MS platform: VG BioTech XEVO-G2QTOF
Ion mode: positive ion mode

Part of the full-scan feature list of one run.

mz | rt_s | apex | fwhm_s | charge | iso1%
348.148 | 86 | 7.5e2 | 3 | - | -
580.119 | 86 | 7.0e2 | 5 | 1 | 49
772.147 | 87 | 5.7e2 | 3 | - | -
444.171 | 87 | 1.3e3 | 4 | - | -
527.203 | 87 | 7.4e2 | 2 | - | -
401.192 | 87 | 5.5e2 | 1 | - | -
382.018 | 87 | 5.9e2 | 1 | - | -
265.111 | 88 | 1.8e3 | 5 | - | -
233.982 | 88 | 5.5e2 | 5 | - | -
426.007 | 88 | 5.9e2 | 2 | - | -
426.009 | 89 | 7.4e2 | 2 | - | -
102.056 | 90 | 5.6e2 | 2 | - | -
116.070 | 90 | 8.0e2 | 4 | - | -
401.191 | 90 | 6.0e2 | 2 | - | -
484.229 | 90 | 5.4e2 | 1 | - | -
393.983 | 90 | 1.6e3 | 4 | - | -
157.013 | 90 | 1.5e3 | 6 | 1 | 11
437.973 | 91 | 1.1e3 | 5 | 1 | 44
230.990 | 91 | 5.5e2 | 2 | - | -
111.007 | 91 | 1.1e3 | 5 | - | -
263.957 | 91 | 5.7e2 | 5 | - | -
401.192 | 92 | 7.2e2 | 4 | - | -
147.029 | 92 | 8.6e2 | 5 | - | -
188.091 | 96 | 2.1e3 | 9 | - | -
182.081 | 96 | 1.1e3 | 7 | - | -
245.114 | 96 | 6.3e2 | 1 | - | -
246.099 | 97 | 9.0e2 | 2 | - | -
256.128 | 97 | 6.2e2 | 4 | - | -
130.049 | 97 | 5.6e2 | 4 | - | -
146.127 | 97 | 5.6e2 | 3 | - | -
182.078 | 99 | 7.2e2 | 1 | - | -
130.049 | 99 | 5.4e2 | 2 | - | -
141.958 | 101 | 8.1e2 | 7 | - | -
130.049 | 102 | 5.6e2 | 1 | - | -
158.961 | 103 | 8.0e2 | 2 | - | -
332.134 | 104 | 1.3e3 | 2 | - | -
262.094 | 104 | 6.2e2 | 1 | 1 | 15
142.122 | 105 | 1.6e3 | 3 | - | -
424.142 | 105 | 8.9e2 | 2 | - | -
130.052 | 105 | 6.0e2 | 1 | - | -
